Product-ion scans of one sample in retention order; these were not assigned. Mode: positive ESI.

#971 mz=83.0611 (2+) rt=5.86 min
54.6475(124)
55.0553(109)
63.3747(108)
74.7855(110)
77.9390(117)
78.1183(129)
78.1989(130)
78.2835(119)
83.0611(999)
86.3556(145)
89.5665(104)
93.8825(114)
98.3511(113)
103.3037(120)

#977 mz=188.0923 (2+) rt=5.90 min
56.0504(65)
84.0451(327)
96.0815(169)
118.0655(130)
124.0760(61)
142.0865(85)
144.0810(61)
146.0602(288)
170.0813(999)
188.0917(206)

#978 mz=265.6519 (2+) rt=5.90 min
60.0816(208)
79.0552(185)
81.0709(147)
85.0291(735)
88.0400(150)
91.0548(243)
93.0706(189)
95.0862(171)
105.0706(183)
175.1138(289)
195.6353(238)
196.1376(999)
300.3543(242)
365.2521(232)

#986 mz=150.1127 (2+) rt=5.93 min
70.0660(168)
88.0764(119)
106.0867(14)
114.0919(43)
132.1021(281)
133.0512(38)
150.1127(999)

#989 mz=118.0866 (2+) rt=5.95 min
55.0552(50)
56.0504(114)
70.0660(110)
72.0816(268)
74.0608(43)
80.0502(62)
82.0658(307)
100.0762(999)
118.0865(286)

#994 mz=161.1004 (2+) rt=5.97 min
97.0847(61)
100.0762(380)
101.0796(999)
115.0416(101)
115.0952(326)
161.1002(88)

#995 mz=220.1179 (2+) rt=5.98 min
55.0552(147)
56.0585(119)
72.0816(999)
73.0848(626)
74.0608(112)
86.0969(131)
87.1003(127)
90.0556(566)
116.0346(90)
120.0663(88)
178.0710(201)
184.0969(233)
202.1075(396)
220.1177(569)

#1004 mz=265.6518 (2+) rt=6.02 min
60.0817(201)
67.0552(134)
79.0551(177)
85.0292(813)
86.0326(160)
91.0549(195)
93.0707(165)
105.0705(170)
142.0905(150)
175.1139(376)
183.1297(129)
195.6349(185)
196.1377(999)
365.2527(154)

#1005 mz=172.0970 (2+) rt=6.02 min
83.0737(104)
84.0815(96)
114.0666(265)
126.0916(999)
172.0968(511)

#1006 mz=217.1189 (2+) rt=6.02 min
70.0659(841)
100.0765(152)
112.0761(999)
115.0870(69)
129.1027(50)
130.0502(61)
154.0867(89)
157.0968(203)
171.1132(62)
175.1078(265)
199.1085(93)
200.0921(70)
217.1203(117)

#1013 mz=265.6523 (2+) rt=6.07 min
60.0817(231)
67.0551(153)
79.0549(161)
85.0292(859)
86.0323(164)
91.0549(260)
93.0705(222)
95.0860(159)
175.1144(376)
183.1293(167)
195.6353(194)
196.1377(999)
300.3272(203)
365.2512(189)

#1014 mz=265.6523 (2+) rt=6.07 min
60.0816(189)
79.0547(176)
81.0707(161)
85.0291(631)
91.0548(202)
95.0863(134)
141.5891(112)
168.1059(112)
174.6124(113)
175.1142(236)
195.6360(159)
196.1377(999)
300.3428(212)
365.2516(174)

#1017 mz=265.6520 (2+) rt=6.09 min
60.0817(250)
79.0551(152)
81.0707(189)
85.0290(812)
91.0549(300)
93.0703(217)
142.0910(155)
162.1115(172)
174.6126(191)
175.1131(232)
195.6360(242)
196.1375(999)
300.3287(240)
365.2506(250)

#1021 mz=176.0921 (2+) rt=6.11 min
70.0658(223)
74.0607(126)
86.0607(666)
87.0685(405)
102.0556(122)
112.0761(575)
116.0708(222)
120.0660(114)
130.0867(891)
134.0818(117)
140.0706(235)
158.0813(847)
159.0655(250)
176.0917(999)

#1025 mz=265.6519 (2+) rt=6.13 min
60.0817(212)
79.0550(196)
81.0708(189)
85.0291(885)
91.0548(273)
93.0707(186)
105.0703(221)
162.1120(176)
168.1064(184)
175.1142(413)
195.6363(211)
196.1375(999)
300.3536(221)
365.2511(331)

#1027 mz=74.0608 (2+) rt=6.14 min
56.0504(876)
57.0344(378)
74.0609(999)

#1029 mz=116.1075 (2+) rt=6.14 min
56.0504(96)
58.0660(999)
70.0660(934)
98.0605(53)
116.1074(124)

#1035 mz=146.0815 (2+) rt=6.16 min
72.0818(124)
79.1666(44)
79.1966(41)
82.0659(270)
83.0500(92)
100.0763(999)
112.0765(105)
128.0711(262)
146.0812(424)

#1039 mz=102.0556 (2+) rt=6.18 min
56.0504(999)
74.0245(644)
74.0608(324)
84.0451(268)
96.2162(52)
102.0556(739)

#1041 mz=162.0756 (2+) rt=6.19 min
56.0504(429)
58.0660(596)
74.0245(192)
74.0608(358)
84.0451(142)
102.0555(977)
116.1074(999)

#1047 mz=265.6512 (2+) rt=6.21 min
60.0816(275)
81.0708(190)
85.0291(889)
86.0327(177)
91.0548(266)
93.0708(215)
95.0864(184)
142.0906(172)
174.6126(173)
175.1138(461)
195.6364(192)
196.1373(999)
300.3425(273)
365.2525(233)

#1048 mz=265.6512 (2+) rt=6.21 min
60.0816(179)
79.0549(136)
81.0707(140)
85.0290(732)
86.0325(123)
91.0551(166)
93.0704(144)
95.0863(137)
168.1063(146)
175.1139(389)
195.6357(174)
196.1376(999)
300.3422(377)
365.2525(205)

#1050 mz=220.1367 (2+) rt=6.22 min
67.0551(69)
70.0296(84)
72.0452(87)
72.0816(396)
73.0849(297)
74.0608(149)
90.0556(999)
98.0244(71)
101.0603(84)
103.0759(74)
116.0345(165)
174.1128(83)
184.0970(355)
202.1076(556)

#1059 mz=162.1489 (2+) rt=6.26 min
56.0504(485)
58.0660(624)
74.0245(238)
74.0608(335)
84.0452(124)
102.0555(913)
116.1074(999)

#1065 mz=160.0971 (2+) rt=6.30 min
56.0503(40)
100.0762(999)
114.0376(97)

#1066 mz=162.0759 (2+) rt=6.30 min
56.0504(490)
58.0660(616)
74.0245(214)
74.0609(348)
84.0452(153)
102.0555(999)
116.1074(973)

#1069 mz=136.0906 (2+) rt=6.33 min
92.0251(75)
94.0405(153)
119.0355(999)

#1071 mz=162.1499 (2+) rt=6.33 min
56.0504(473)
58.0660(619)
74.0245(231)
74.0609(332)
84.0451(120)
102.0555(999)
116.1074(971)

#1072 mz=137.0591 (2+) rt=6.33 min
93.0281(83)
94.0408(75)
95.0441(131)
110.0549(53)
119.0356(87)
120.0396(999)

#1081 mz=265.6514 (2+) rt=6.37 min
60.0816(215)
79.0551(137)
81.0706(146)
85.0291(740)
91.0548(233)
93.0705(175)
105.0703(159)
162.1108(139)
168.1062(157)
174.6124(145)
175.1141(280)
195.6362(176)
196.1374(999)
365.2513(209)

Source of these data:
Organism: Homo sapiens
Instrument: Thermo Q Exactive HF hybrid Orbitrap
Sample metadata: material: feces; clinical group: peanut allergic; time: infancy; chromatography: HILIC; SeQuant ZIC-pHILIC (150 x 2.1 mm,5um); allergic infant: Allergic infant
Data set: Stool global metabolite levels in peanut allergy (Part 2)
Repository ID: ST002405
